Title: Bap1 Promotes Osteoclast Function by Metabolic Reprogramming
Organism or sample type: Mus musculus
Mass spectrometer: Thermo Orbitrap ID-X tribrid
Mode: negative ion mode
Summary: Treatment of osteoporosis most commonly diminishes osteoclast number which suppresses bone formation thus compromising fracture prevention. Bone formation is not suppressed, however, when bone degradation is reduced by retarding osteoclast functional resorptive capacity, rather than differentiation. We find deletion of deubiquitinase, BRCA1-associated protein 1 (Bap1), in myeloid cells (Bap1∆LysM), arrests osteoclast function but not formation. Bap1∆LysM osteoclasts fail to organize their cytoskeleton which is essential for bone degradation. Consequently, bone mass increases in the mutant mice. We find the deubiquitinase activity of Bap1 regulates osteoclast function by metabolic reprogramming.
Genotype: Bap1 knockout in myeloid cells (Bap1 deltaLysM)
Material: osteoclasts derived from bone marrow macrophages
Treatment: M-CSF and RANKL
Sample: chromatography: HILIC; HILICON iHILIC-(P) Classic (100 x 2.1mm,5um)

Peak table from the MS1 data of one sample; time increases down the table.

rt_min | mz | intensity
2.82 | 306.057 | 5.7e3
2.82 | 286.068 | 4.3e3
2.82 | 118.927 | 3.0e3
2.82 | 152.035 | 3.0e3
2.82 | 140.035 | 2.7e3
2.82 | 390.115 | 2.7e3
2.82 | 303.083 | 2.5e3
2.82 | 152.534 | 2.0e3
2.82 | 184.061 | 1.9e3
2.82 | 185.154 | 1.5e3
2.85 | 130.931 | 2.5e4
2.85 | 98.025 | 1.9e4
2.85 | 96.977 | 1.7e4
2.85 | 99.926 | 1.6e4
2.85 | 196.065 | 1.0e4
2.85 | 110.025 | 9.5e3
2.85 | 272.883 | 5.7e3
2.85 | 141.021 | 4.1e3
2.85 | 192.911 | 3.1e3
2.85 | 103.015 | 2.8e3
2.85 | 156.998 | 2.8e3
2.85 | 336.898 | 2.7e3
2.85 | 257.240 | 2.4e3
2.85 | 136.077 | 2.3e3
2.85 | 213.186 | 2.3e3
2.85 | 245.078 | 2.3e3
2.85 | 248.080 | 2.2e3
2.85 | 227.165 | 1.9e3
2.85 | 252.884 | 1.8e3
2.85 | 406.040 | 1.6e3
2.85 | 145.087 | 1.5e3
2.88 | 92.928 | 1.4e4
2.88 | 195.906 | 8.6e3
2.88 | 200.056 | 2.6e3
2.88 | 171.831 | 2.3e3
2.88 | 383.012 | 2.3e3
2.88 | 462.189 | 2.2e3
2.88 | 165.067 | 1.5e3
2.88 | 169.050 | 1.5e3
2.88 | 107.050 | 1.5e3
